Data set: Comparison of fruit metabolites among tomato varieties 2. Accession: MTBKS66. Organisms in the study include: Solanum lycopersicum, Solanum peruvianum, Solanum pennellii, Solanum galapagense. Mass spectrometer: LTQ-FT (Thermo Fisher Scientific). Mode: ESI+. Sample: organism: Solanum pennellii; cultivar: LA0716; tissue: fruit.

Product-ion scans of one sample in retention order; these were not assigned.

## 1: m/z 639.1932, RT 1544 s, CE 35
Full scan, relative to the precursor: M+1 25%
+++, 20-100%:
345.1213 507.0860
++, 5-20%:
621.3875 477.2966 578.2930 603.2048
+, 0-5%:
459.2980 495.2831 330.3162 267.1589 620.7750 329.7159 411.1220 319.1119 476.3358 423.1693 357.3506

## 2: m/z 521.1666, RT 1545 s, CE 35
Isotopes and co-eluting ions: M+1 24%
+++, 20-100%:
359.1199

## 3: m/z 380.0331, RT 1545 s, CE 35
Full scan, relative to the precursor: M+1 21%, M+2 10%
+++, 20-100%:
311.9210

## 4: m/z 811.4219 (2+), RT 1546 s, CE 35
+++, 20-100%:
736.7894 680.1970 737.4987 788.5260 680.9094
++, 5-20%:
722.9684 1165.5546 666.1713 1066.4993 1222.4902 1164.5724 1166.5940 794.0201
+, 0-5%:
666.9676 793.2276 1065.3787 728.1183 1221.4933

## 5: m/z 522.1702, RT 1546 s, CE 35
+++, 20-100%:
360.1577 359.1501

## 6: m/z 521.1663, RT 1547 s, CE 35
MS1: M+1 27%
+++, 20-100%:
359.0847

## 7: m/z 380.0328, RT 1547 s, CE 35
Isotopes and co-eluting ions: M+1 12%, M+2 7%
+++, 20-100%:
311.9482

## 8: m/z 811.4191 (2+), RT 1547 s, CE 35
+++, 20-100%:
736.7678 680.4932 737.4987 788.4769
++, 5-20%:
722.8647 1165.5471 666.3421 679.7775 1164.6315 1066.4543 1222.5400 1166.5233 794.0136 793.4044
+, 0-5%:
995.3840 727.7853 1065.4485 728.5092

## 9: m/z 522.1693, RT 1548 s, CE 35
+++, 20-100%:
360.1954 359.1051

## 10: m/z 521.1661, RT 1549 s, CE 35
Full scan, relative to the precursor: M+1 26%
+++, 20-100%:
359.1594

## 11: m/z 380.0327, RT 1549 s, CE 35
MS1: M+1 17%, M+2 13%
+++, 20-100%:
311.9512

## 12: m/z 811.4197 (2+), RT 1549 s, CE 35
+++, 20-100%:
736.9850 680.2784
++, 5-20%:
1165.5916 788.3016 722.9286 666.1541 793.6154 681.0645 1164.5623 789.0833 802.1341 1166.6290 1222.5225 1066.5259
+, 0-5%:
667.0923 1221.6429 728.5444 995.2725
